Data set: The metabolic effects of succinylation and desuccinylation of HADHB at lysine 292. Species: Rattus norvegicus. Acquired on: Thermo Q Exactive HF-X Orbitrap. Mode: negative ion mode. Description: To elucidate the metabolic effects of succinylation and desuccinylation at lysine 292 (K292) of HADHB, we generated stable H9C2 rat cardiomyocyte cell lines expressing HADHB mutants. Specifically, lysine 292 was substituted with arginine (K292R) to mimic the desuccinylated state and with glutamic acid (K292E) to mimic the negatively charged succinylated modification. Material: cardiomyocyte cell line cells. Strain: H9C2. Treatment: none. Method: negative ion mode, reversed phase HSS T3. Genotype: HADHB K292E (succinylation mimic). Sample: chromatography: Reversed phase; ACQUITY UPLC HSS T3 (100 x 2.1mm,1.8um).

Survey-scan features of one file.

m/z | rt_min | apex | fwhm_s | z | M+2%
207.138 | 6.59 | 1.2e6 | 10 | - | -
309.206 | 6.59 | 1.1e6 | 13 | - | -
143.034 | 6.59 | 8.1e5 | 5 | - | -
281.211 | 6.59 | 7.3e5 | 4 | - | -
125.073 | 6.59 | 6.8e5 | 4 | - | -
286.184 | 6.60 | 3.3e6 | 12 | - | -
371.280 | 6.60 | 1.2e6 | 16 | - | -
98.826 | 6.60 | 1.1e6 | 3 | - | -
617.272 | 6.60 | 9.7e5 | 14 | - | -
476.279 | 6.61 | 5.8e6 | 9 | 1 | -
183.138 | 6.61 | 3.8e6 | 12 | - | -
832.654 | 6.61 | 2.9e6 | 3 | - | -
626.344 | 6.61 | 2.4e6 | 4 | - | -
269.121 | 6.61 | 1.5e6 | 7 | - | -
211.080 | 6.61 | 1.2e6 | 19 | - | -
157.115 | 6.61 | 1.1e6 | 5 | - | -
469.293 | 6.61 | 1.1e6 | 13 | - | -
308.098 | 6.61 | 7.7e5 | 13 | - | -
91.020 | 6.63 | 5.3e6 | 3 | - | -
937.617 | 6.63 | 3.9e6 | 4 | - | -
174.014 | 6.63 | 1.5e6 | 13 | - | -
377.200 | 6.63 | 1.4e6 | 14 | - | -
872.679 | 6.64 | 3.7e6 | 5 | - | -
938.633 | 6.64 | 3.3e6 | 4 | 1 | -
109.334 | 6.64 | 3.2e6 | 6 | - | -
97.075 | 6.64 | 2.0e6 | 4 | - | -
501.341 | 6.64 | 1.6e6 | 6 | - | -
301.111 | 6.64 | 1.5e6 | 10 | - | -
793.575 | 6.64 | 1.2e6 | 19 | - | -
333.119 | 6.64 | 1.1e6 | 16 | - | -
97.079 | 6.64 | 1.0e6 | 4 | - | -
263.130 | 6.64 | 9.1e5 | 19 | - | -
578.344 | 6.65 | 5.7e6 | 7 | 1 | -
109.087 | 6.65 | 4.7e6 | 6 | - | -
437.270 | 6.65 | 4.0e6 | 7 | - | -
351.051 | 6.65 | 3.0e6 | 4 | - | -
109.338 | 6.65 | 2.1e6 | 5 | - | -
97.187 | 6.65 | 1.9e6 | 4 | - | -
434.324 | 6.65 | 1.7e6 | 7 | - | -
132.899 | 6.65 | 1.5e6 | 23 | - | -
534.271 | 6.65 | 1.4e6 | 4 | - | -
229.143 | 6.65 | 1.3e6 | 10 | - | -
510.359 | 6.65 | 1.2e6 | 6 | - | -
432.312 | 6.66 | 5.9e6 | 5 | - | -
433.317 | 6.66 | 3.6e6 | 5 | - | -
92.020 | 6.66 | 1.8e6 | 5 | - | -
229.181 | 6.66 | 1.7e6 | 24 | - | -
137.891 | 6.66 | 1.2e6 | 9 | - | -
392.347 | 6.66 | 1.1e6 | 6 | - | -
78.271 | 6.66 | 1.0e6 | 4 | - | -
349.055 | 6.68 | 4.9e6 | 4 | - | -
94.979 | 6.68 | 4.1e6 | 6 | - | -
222.076 | 6.68 | 2.6e6 | 5 | - | -
846.625 | 6.68 | 1.7e6 | 8 | - | -
509.352 | 6.68 | 1.6e6 | 7 | - | -
78.269 | 6.68 | 1.3e6 | 4 | - | -
109.210 | 6.68 | 9.5e5 | 5 | - | -
129.037 | 6.68 | 7.8e5 | 5 | - | -
257.176 | 6.69 | 3.7e6 | 6 | - | -
700.522 | 6.69 | 1.7e6 | 6 | - | -
778.564 | 6.69 | 1.2e6 | 7 | - | -
277.145 | 6.70 | 4.8e6 | 5 | - | -
335.295 | 6.70 | 1.4e6 | 4 | - | -
868.611 | 6.70 | 1.0e6 | 10 | - | -
511.301 | 6.70 | 9.6e5 | 9 | - | -
314.239 | 6.70 | 9.3e5 | 7 | - | -
585.305 | 6.70 | 8.0e5 | 10 | - | -
791.564 | 6.71 | 2.6e6 | 19 | - | -
494.253 | 6.71 | 2.3e6 | 18 | - | -
422.267 | 6.71 | 2.3e6 | 4 | - | -
134.864 | 6.71 | 2.0e6 | 33 | - | -
487.289 | 6.71 | 1.6e6 | 34 | - | -
566.343 | 6.71 | 1.4e6 | 4 | - | -
237.149 | 6.71 | 1.4e6 | 4 | - | -
371.244 | 6.71 | 1.3e6 | 4 | - | -
450.260 | 6.71 | 7.8e5 | 5 | - | -
142.019 | 6.71 | 6.8e5 | 6 | - | -
628.360 | 6.73 | 1.7e6 | 4 | - | -
464.278 | 6.73 | 1.5e6 | 10 | - | -
842.593 | 6.73 | 1.3e6 | 9 | - | -
725.525 | 6.73 | 1.2e6 | 5 | - | -
362.236 | 6.73 | 1.1e6 | 4 | - | -
239.164 | 6.73 | 8.9e5 | 9 | - | -
545.269 | 6.73 | 8.1e5 | 13 | - | -
211.170 | 6.73 | 7.6e5 | 5 | - | -
223.097 | 6.74 | 3.0e6 | 4 | - | -
299.222 | 6.74 | 2.3e6 | 7 | - | -
391.064 | 6.74 | 1.3e6 | 7 | - | -
820.598 | 6.74 | 8.5e5 | 14 | - | -
327.217 | 6.74 | 8.0e5 | 7 | - | -
281.107 | 6.74 | 7.5e5 | 4 | - | -
434.068 | 6.74 | 7.0e5 | 4 | - | -
306.075 | 6.74 | 6.5e5 | 7 | - | -
279.162 | 6.74 | 5.0e5 | 4 | - | -
461.368 | 6.75 | 4.8e6 | 4 | 1 | -
343.168 | 6.75 | 4.1e6 | 4 | - | -
263.165 | 6.75 | 1.7e6 | 5 | - | -
297.207 | 6.75 | 1.0e6 | 7 | - | -
325.132 | 6.75 | 8.6e5 | 4 | - | -
241.216 | 6.75 | 7.5e5 | 8 | - | -
